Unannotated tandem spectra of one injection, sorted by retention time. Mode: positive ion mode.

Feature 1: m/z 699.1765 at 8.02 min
175.054:79 179.099:47 207.066:447 215.100:44 331.081:999 332.083:323 333.155:46 361.094:50 699.177:65

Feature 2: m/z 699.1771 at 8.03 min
207.066:271 207.131:46 208.080:32 331.078:999 332.082:188 332.192:49 333.081:40 351.112:36 369.136:48 493.127:38 699.181:75

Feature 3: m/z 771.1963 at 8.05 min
175.038:60 207.064:999 208.073:120 355.073:61 409.094:126 427.098:600 428.105:183 445.113:175 511.109:56 633.156:71 681.209:68 717.166:66 718.199:57 735.183:209 736.189:83 753.204:201 754.205:163 755.223:50

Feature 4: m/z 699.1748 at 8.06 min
137.056:28 177.055:64 207.064:344 331.080:999 332.086:143 333.092:32 369.117:86 493.122:60

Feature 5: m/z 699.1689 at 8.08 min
177.153:32 207.065:297 208.073:95 331.083:999 332.085:279 332.184:40 333.090:69 361.100:54 369.113:47

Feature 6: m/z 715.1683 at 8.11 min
176.075:39 207.064:999 208.063:135 318.104:45 347.075:450 347.152:52 348.082:53 349.069:40 369.117:117

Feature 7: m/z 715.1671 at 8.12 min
166.017:36 175.034:62 207.065:999 208.065:202 209.083:39 347.076:350 348.085:35 351.107:42 352.111:54 352.246:42 369.115:149 370.104:39 375.105:39 715.175:50

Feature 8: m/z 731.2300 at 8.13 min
207.064:103 421.094:107 427.098:191 445.110:999 446.116:222 469.108:156 493.114:302 511.119:418 512.125:125 605.186:154 623.208:318 624.207:139 677.215:146 678.236:118 695.224:322 696.228:120 713.245:799 714.243:341

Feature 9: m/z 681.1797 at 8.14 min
175.032:29 207.065:999 208.077:61 235.059:36 277.076:88 351.098:96 383.102:111 384.108:35 435.091:58 457.119:44 506.155:36 509.115:28 527.144:103 528.136:26 528.223:34

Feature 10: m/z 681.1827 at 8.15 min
117.069:26 175.036:34 207.065:999 208.065:131 209.062:26 235.073:53 277.073:31 281.098:26 293.092:26 351.108:93 371.103:27 383.099:176 384.115:42 417.064:35 435.080:87 436.087:37 457.138:46 527.141:77

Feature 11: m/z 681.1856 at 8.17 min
117.066:33 175.045:34 207.065:999 207.153:23 208.066:129 277.070:64 351.106:137 383.100:175 435.092:61 457.141:24 527.137:117

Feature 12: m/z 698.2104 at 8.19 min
177.062:55 178.070:39 187.040:33 207.065:999 208.075:105 229.192:46 331.092:38 369.129:48 383.103:104 457.122:66

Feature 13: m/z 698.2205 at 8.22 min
167.104:46 207.066:999 208.065:124 327.226:47 329.168:59 331.077:77 332.081:51 365.151:60 369.109:190 383.099:83 383.148:190 384.142:69 457.137:44

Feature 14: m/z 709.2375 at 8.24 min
137.062:171 147.047:30 175.037:62 175.071:50 187.071:30 207.065:999 208.069:114 291.101:40 311.125:220 323.135:132 337.164:30 341.124:32 342.138:46 351.118:77 352.114:46 369.121:112 370.121:35

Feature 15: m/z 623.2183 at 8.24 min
149.101:115 150.103:23 175.041:62 207.064:999 208.068:170 208.162:23 223.136:27 290.070:29 293.102:30 325.133:57 379.139:22 383.103:81 399.165:67 400.147:26 457.131:54 479.000:22

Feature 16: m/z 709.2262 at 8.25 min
85.064:31 137.061:92 138.064:48 161.064:42 175.042:49 175.078:64 179.081:30 207.065:999 208.064:130 251.135:38 293.152:35 311.132:86 312.138:46 323.127:104 351.106:53 369.114:144 370.125:35 479.371:46

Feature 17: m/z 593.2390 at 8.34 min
149.096:49 175.040:30 177.054:114 207.065:999 208.070:121 225.078:21 351.102:35 351.140:22 353.096:34 369.117:191 370.120:23

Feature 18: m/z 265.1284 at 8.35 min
81.032:507 81.066:82 83.049:999 84.050:101 91.056:74 95.085:102 105.067:87 107.085:76 119.087:93 121.066:80 121.099:111 127.041:120 129.065:79 131.086:81 147.079:118 149.097:146 163.074:83 168.103:73

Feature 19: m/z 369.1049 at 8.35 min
81.032:143 85.030:78 85.068:54 95.037:58 109.026:65 119.047:62 123.047:67 135.086:54 147.055:68 165.139:54 175.039:368 176.041:72 181.080:58 207.064:999 208.065:228 351.089:82

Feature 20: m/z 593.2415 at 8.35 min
149.098:32 175.040:32 176.039:24 177.056:117 178.056:21 207.066:999 207.149:42 208.066:88 227.157:21 351.105:38 353.082:21 369.117:115 370.117:25

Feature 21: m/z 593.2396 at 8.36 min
149.096:47 175.042:43 177.054:141 189.122:26 207.065:999 207.161:28 208.066:85 299.091:26 351.104:36 353.083:25 369.124:127

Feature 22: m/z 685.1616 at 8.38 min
147.044:39 149.103:52 157.030:34 175.039:74 207.064:999 208.067:156 265.145:41 317.064:209 318.067:42 351.104:77 369.117:97 370.192:48

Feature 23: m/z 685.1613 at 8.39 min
101.021:27 147.048:74 149.107:27 207.066:999 207.147:42 208.065:217 225.074:51 317.065:220 318.077:28 351.108:101 369.118:193 369.250:44 370.117:54 395.215:28 436.670:33 519.456:35 670.246:26

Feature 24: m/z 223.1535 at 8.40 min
83.047:74 95.083:149 107.087:229 117.099:69 119.085:97 121.102:166 123.082:77 134.121:88 135.080:170 137.101:73 145.100:202 146.099:83 147.116:110 162.100:72 172.134:101 190.141:76 205.158:999 206.162:168

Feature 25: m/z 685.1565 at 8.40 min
109.035:40 175.038:64 201.065:26 207.064:999 208.070:133 277.249:32 287.070:32 307.294:27 317.062:187 318.066:69 319.081:32 351.105:114 353.116:28 369.112:108 369.160:105 370.127:48 426.055:26

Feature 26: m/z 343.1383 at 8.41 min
105.071:266 193.142:526 213.109:282 216.130:313 315.162:999

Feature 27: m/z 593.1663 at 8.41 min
73.027:26 133.053:34 177.053:65 207.067:238 208.065:41 299.092:999 300.096:118 301.100:36 369.126:39

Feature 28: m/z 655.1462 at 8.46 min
111.082:40 147.043:999 148.046:130 165.055:101 177.057:99 207.069:129 207.106:54 208.104:39 291.088:103 309.106:118 339.105:60 345.095:438 346.096:66 347.079:341 348.102:72 507.134:62 507.183:39

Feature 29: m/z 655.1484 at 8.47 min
85.028:25 91.062:22 119.046:50 147.044:999 148.050:85 165.057:43 177.052:68 207.069:33 208.066:21 273.143:22 291.091:91 309.092:128 345.099:154 346.102:67 347.075:314 348.075:81 507.150:40 508.153:30

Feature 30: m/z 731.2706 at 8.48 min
95.061:28 137.058:38 167.090:27 207.066:999 207.176:29 208.070:119 219.095:32 225.074:108 225.130:25 327.160:25 369.115:214 370.127:61 445.128:25 446.183:24 659.181:29

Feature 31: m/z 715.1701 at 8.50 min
147.041:36 175.039:65 207.066:999 208.069:141 209.071:25 347.074:189 348.075:42 351.102:68 352.111:25 369.115:187 370.126:35 389.110:23

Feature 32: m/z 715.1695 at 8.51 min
175.038:29 207.066:999 208.068:138 347.075:178 348.085:33 351.115:80 352.106:25 369.116:171 370.123:51

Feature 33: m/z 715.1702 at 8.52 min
175.041:33 207.065:999 208.070:107 347.076:224 348.079:47 351.105:71 369.117:163 370.123:26

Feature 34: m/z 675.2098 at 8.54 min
71.053:38 79.052:94 81.070:165 121.098:79 149.097:407 150.099:75 165.090:56 167.108:332 207.064:59 293.144:150 311.147:186 327.144:40 329.161:147 330.234:36 331.150:40 347.073:999 348.078:149 349.079:49

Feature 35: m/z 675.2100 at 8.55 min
81.069:210 121.103:102 149.095:591 150.101:72 165.088:55 167.107:436 168.108:85 237.071:40 293.138:193 294.149:38 311.142:171 329.159:244 330.160:67 347.076:999 347.220:37 348.079:215 349.082:46 389.089:45

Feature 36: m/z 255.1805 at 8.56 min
85.065:429 93.071:73 95.086:158 105.070:133 107.085:101 119.086:129 121.099:94 125.097:177 135.117:301 145.105:93 149.132:96 159.117:999 160.118:175 161.133:217 175.148:119 177.162:116 201.165:332 219.175:83

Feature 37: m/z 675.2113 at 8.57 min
81.070:230 93.070:24 121.104:90 139.113:35 145.047:26 149.097:707 150.099:97 165.095:22 167.107:518 168.110:49 293.139:155 311.147:203 312.151:57 329.161:283 330.152:27 347.075:999 348.079:197 349.073:26

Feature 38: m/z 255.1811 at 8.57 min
85.064:596 93.071:137 95.086:143 105.069:250 107.084:134 109.105:89 119.084:253 121.102:106 125.097:140 133.102:90 135.118:223 145.099:153 159.116:999 161.132:297 175.147:130 177.164:142 201.164:354 219.172:157

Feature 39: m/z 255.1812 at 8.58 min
85.065:683 95.086:226 105.071:223 107.088:136 109.104:108 119.086:228 121.101:167 125.097:173 131.084:107 133.100:120 135.118:218 159.118:999 160.120:135 161.132:392 175.147:236 177.162:169 201.164:452 219.174:145

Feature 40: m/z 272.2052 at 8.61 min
85.064:776 93.070:134 95.085:149 105.069:152 107.085:188 119.090:127 121.102:138 125.095:225 135.118:118 143.107:288 145.105:100 159.117:999 161.133:466 162.136:95 177.125:111 177.166:138 201.167:343 219.174:153

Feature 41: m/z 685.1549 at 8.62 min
145.031:27 177.054:999 178.058:112 207.069:30 235.144:33 321.092:37 322.099:24 339.110:173 340.109:51 347.082:184 348.080:76 383.231:25

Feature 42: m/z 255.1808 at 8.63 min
85.065:601 93.068:163 95.089:208 105.070:200 107.086:204 119.086:202 121.103:174 125.098:130 133.102:121 135.115:320 145.104:132 149.136:122 159.116:999 160.117:165 161.133:422 175.150:145 177.166:133 201.163:245

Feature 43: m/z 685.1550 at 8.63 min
145.031:26 177.055:999 178.058:76 321.093:67 339.107:152 340.117:33 347.073:175 348.073:27 348.114:36

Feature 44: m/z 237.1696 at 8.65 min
67.054:298 81.069:669 85.066:502 91.054:350 93.071:462 95.086:719 105.069:975 107.087:662 111.082:288 119.085:999 121.101:537 133.101:655 135.117:590 145.102:548 159.120:833 161.132:537 175.148:628 201.166:326

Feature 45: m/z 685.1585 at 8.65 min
127.040:21 145.029:54 177.056:999 178.056:135 195.065:28 207.064:72 321.093:90 322.098:23 339.106:187 339.168:22 340.107:78 347.076:223 348.090:49

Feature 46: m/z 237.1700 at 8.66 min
81.070:999 85.064:492 91.054:394 93.070:766 95.086:545 105.070:606 107.086:816 109.101:378 119.085:851 121.102:585 133.101:632 135.117:519 145.102:519 147.118:309 159.117:852 161.132:649 175.149:650 201.165:445

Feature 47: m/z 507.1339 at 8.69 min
69.065:22 161.134:27 177.125:30 187.088:25 191.177:23 216.232:31 219.172:336 220.164:34 221.196:24 223.109:26 237.185:384 238.184:53 253.105:25 255.215:53 345.095:999 346.097:236 347.101:36 376.185:25

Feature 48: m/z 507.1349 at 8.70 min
201.166:24 219.174:296 220.180:22 237.185:422 255.190:69 345.098:999 346.100:205 347.101:21

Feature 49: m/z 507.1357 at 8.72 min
93.067:23 201.164:37 219.177:163 237.185:307 238.188:40 255.189:56 330.072:33 345.098:999 345.225:30 346.102:188 347.090:21 499.101:20

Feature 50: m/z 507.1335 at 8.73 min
201.160:21 215.133:21 219.175:116 227.178:22 237.187:203 345.097:999 346.101:161

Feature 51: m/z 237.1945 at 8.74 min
81.068:383 85.065:381 93.071:609 95.086:701 105.070:692 107.087:721 119.086:697 121.103:544 125.096:338 133.102:534 135.116:624 145.099:999 159.118:987 161.132:687 175.148:585 177.164:381 201.164:361 219.175:383

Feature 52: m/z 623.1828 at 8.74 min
75.045:32 207.065:117 319.778:29 329.102:999 329.211:32 330.109:168 331.069:39 369.115:33

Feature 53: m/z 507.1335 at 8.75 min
219.172:139 237.191:141 251.088:44 267.178:50 345.095:999 346.103:172

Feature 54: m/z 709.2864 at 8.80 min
97.028:237 133.099:71 137.096:52 155.069:52 167.034:580 167.113:51 191.144:99 207.065:999 208.068:220 209.157:147 271.087:51 275.095:116 303.087:70 321.098:664 322.098:114 339.105:334 340.111:66 397.208:52

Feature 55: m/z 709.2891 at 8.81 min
97.027:200 133.101:39 167.033:774 168.035:165 191.145:167 207.068:999 208.075:87 209.153:201 210.177:47 275.092:126 303.089:112 306.170:44 321.097:867 322.102:133 339.111:333 340.112:85 351.113:58 369.110:42

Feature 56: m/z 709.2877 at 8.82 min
97.029:207 107.088:39 137.069:39 149.024:45 167.035:616 168.038:61 175.034:40 191.144:162 207.065:999 208.068:122 209.154:150 275.091:163 303.090:96 321.097:739 322.103:169 339.110:262 340.113:97 369.119:46

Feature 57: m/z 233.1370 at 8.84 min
79.050:89 81.069:55 91.053:202 93.069:271 105.075:100 107.085:999 109.065:52 111.081:120 117.076:60 119.087:87 131.085:49 133.096:51 135.080:64 135.115:428 145.105:50 161.096:57 173.137:73 177.088:67

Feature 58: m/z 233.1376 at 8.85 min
79.053:46 81.069:59 83.047:57 91.055:195 93.071:245 95.048:43 105.069:104 107.085:999 109.062:46 111.081:86 119.084:68 131.085:40 133.101:60 135.117:305 159.082:85 159.115:38 161.094:90 177.086:49

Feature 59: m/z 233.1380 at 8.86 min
69.070:37 79.051:68 81.068:33 91.054:205 93.071:320 105.069:181 107.086:999 108.090:46 109.063:48 111.079:68 119.084:42 133.102:29 135.117:261 143.081:31 147.119:40 151.082:52 153.090:33 161.093:41

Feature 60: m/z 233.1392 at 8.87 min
69.069:31 79.054:39 81.070:30 83.049:51 91.055:176 93.069:326 105.070:76 107.086:999 108.088:37 111.083:34 119.055:29 119.086:68 133.098:32 135.117:296 151.074:32 153.093:66 161.098:87 177.093:28

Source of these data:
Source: Eremophila latrobei
Acquired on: micrOTOF-Q II
Preparation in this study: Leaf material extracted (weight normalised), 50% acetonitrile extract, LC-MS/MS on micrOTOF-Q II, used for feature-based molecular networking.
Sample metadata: material: leaf extract; phylogenetic clade: h10; setting: eremean
Title: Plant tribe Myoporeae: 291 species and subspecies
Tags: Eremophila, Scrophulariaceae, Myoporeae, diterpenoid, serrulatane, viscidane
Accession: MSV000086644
